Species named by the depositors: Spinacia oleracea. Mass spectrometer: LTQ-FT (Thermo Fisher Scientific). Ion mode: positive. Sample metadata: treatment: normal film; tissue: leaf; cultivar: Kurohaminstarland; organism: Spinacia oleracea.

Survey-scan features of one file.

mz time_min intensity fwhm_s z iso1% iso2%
926.781 26.70 9.6e3 18 - - -
350.117 26.73 2.2e4 25 - - -
779.279 26.73 2.0e4 11 1 34 -
308.001 26.73 9.8e3 13 - - -
1125.689 26.73 8.0e3 23 - - -
926.496 26.76 1.0e4 13 - - -
425.267 26.76 9.2e3 18 - - -
793.633 26.76 7.9e3 16 - - -
614.276 26.79 1.2e4 19 - - -
691.058 26.79 1.1e4 14 - - -
309.998 26.82 8.7e3 35 - - -
614.256 26.85 1.7e4 13 - - -
1263.569 26.85 1.7e4 13 1 69 -
460.697 26.85 1.1e4 48 - - -
1105.646 26.88 1.3e4 20 - - -
425.252 26.91 1.2e4 14 - - -
921.364 26.91 1.2e4 18 - - -
812.416 26.95 2.8e4 10 1 22 -
503.338 26.95 2.5e4 10 1 24 -
691.048 26.95 2.3e4 16 - - -
614.267 26.95 2.0e4 14 - - -
1274.598 26.95 1.9e4 8 - - -
632.789 26.95 1.7e4 8 2 55 -
957.472 26.95 1.7e4 10 - - -
1284.591 26.95 1.4e4 10 1 46 -
502.589 26.95 1.2e4 12 - - -
962.809 26.95 8.7e3 8 - - -
1134.968 26.95 8.1e3 7 - - -
552.842 26.99 1.6e4 22 - - -
962.474 26.99 1.4e4 9 - - -
1275.098 26.99 1.3e4 9 - - -
1443.207 26.99 1.1e4 10 - - -
661.359 26.99 7.7e3 9 - - -
236.184 27.02 2.4e4 17 - - -
350.117 27.02 2.4e4 20 - - -
609.146 27.02 2.0e4 10 - - -
308.001 27.06 1.1e4 14 - - -
502.596 27.06 9.3e3 16 - - -
818.410 27.09 9.6e3 15 - - -
810.362 27.09 7.7e3 16 - - -
